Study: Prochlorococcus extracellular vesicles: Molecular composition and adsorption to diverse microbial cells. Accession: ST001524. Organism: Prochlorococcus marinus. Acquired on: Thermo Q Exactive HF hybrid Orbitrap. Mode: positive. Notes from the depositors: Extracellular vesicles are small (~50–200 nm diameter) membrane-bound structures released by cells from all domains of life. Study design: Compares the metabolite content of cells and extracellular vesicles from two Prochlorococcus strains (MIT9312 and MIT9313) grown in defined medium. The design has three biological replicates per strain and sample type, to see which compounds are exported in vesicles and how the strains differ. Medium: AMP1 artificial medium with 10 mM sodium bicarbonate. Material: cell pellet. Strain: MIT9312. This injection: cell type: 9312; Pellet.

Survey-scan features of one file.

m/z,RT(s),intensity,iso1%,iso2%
531.201,93,2.8e5,-,-
530.143,93,6.9e4,-,-
217.104,94,6.7e4,-,-
463.163,95,1.3e5,-,-
395.125,95,1.3e5,-,-
587.453,95,1.3e5,-,-
405.110,95,6.8e4,-,-
208.170,96,7.1e4,-,-
173.078,96,7.1e4,-,-
101.116,96,6.3e4,-,-
215.125,99,8.9e4,-,-
373.093,100,1.3e5,-,-
300.192,101,1.5e5,-,-
444.271,101,1.2e5,-,-
285.029,101,8.3e4,-,-
354.051,102,1.1e5,-,-
273.148,102,1.0e5,-,-
223.977,103,1.3e5,-,-
536.350,103,9.1e4,-,-
191.111,103,9.1e4,-,-
211.144,103,6.5e4,-,-
204.124,103,5.9e4,-,-
168.069,104,7.0e5,12,-
194.085,104,6.1e5,18,-
268.014,104,5.1e5,-,-
353.936,104,4.8e5,-,-
105.043,104,3.8e5,-,-
313.274,104,3.7e5,16,-
796.525,104,3.5e5,49,-
234.918,104,2.9e5,-,-
815.496,104,2.8e5,50,-
250.051,104,2.1e5,-,-
338.342,104,2.1e5,28,-
188.093,104,2.0e5,-,-
521.457,104,1.8e5,-,-
809.445,104,1.3e5,-,-
306.030,104,1.3e5,-,-
214.100,104,1.2e5,-,-
299.121,104,1.1e5,-,-
492.324,104,1.1e5,-,-
80.948,104,1.1e5,-,-
206.104,104,1.1e5,-,-
805.453,104,9.8e4,-,-
218.104,104,8.4e4,-,-
223.192,104,7.8e4,-,-
288.944,104,7.6e4,-,-
169.980,104,7.2e4,-,-
206.025,104,7.1e4,-,-
192.088,104,6.7e4,-,-
216.124,104,6.3e4,-,-
826.534,104,5.1e5,43,-
285.242,104,4.7e5,18,-
798.539,104,3.8e5,59,-
511.257,104,3.4e5,-,-
164.040,104,3.4e5,-,-
794.509,104,2.9e5,47,-
734.497,104,2.7e5,32,-
813.479,104,2.5e5,64,-
770.509,104,2.3e5,41,-
545.456,104,2.2e5,43,-
811.462,104,2.2e5,-,-
355.934,104,2.1e5,-,-
804.493,104,2.1e5,48,-
817.510,104,2.1e5,46,-
193.134,104,2.0e5,-,-
523.472,104,1.9e5,-,-
311.258,104,1.9e5,-,-
854.566,104,1.6e5,-,-
719.486,104,1.6e5,-,-
807.429,104,1.4e5,-,-
539.289,104,1.3e5,-,-
354.337,104,1.3e5,-,-
761.450,104,1.2e5,-,-
257.150,104,1.1e5,-,-
822.503,104,1.1e5,54,-
840.586,104,1.1e5,-,-
856.581,104,9.9e4,-,-
365.207,104,9.8e4,-,-
174.185,104,9.6e4,-,-
768.493,104,9.0e4,-,-
352.321,104,8.8e4,-,-
220.119,104,8.0e4,-,-
824.518,105,5.6e5,53,-
828.550,105,4.7e5,40,16
754.477,105,4.4e5,40,-
796.487,105,3.3e5,35,-
752.462,105,2.4e5,43,-
798.501,105,2.0e5,39,-
852.550,105,1.2e5,-,-
800.514,105,1.1e5,-,-
309.242,105,9.1e4,-,-
866.528,105,8.9e4,-,-
519.441,105,7.1e4,-,-
244.191,105,6.9e4,-,-
313.176,106,2.5e5,-,-
400.244,106,2.3e5,-,-
276.196,106,1.9e5,-,-
840.515,106,1.7e5,-,-
225.197,106,1.0e5,-,-
383.218,106,1.0e5,-,-
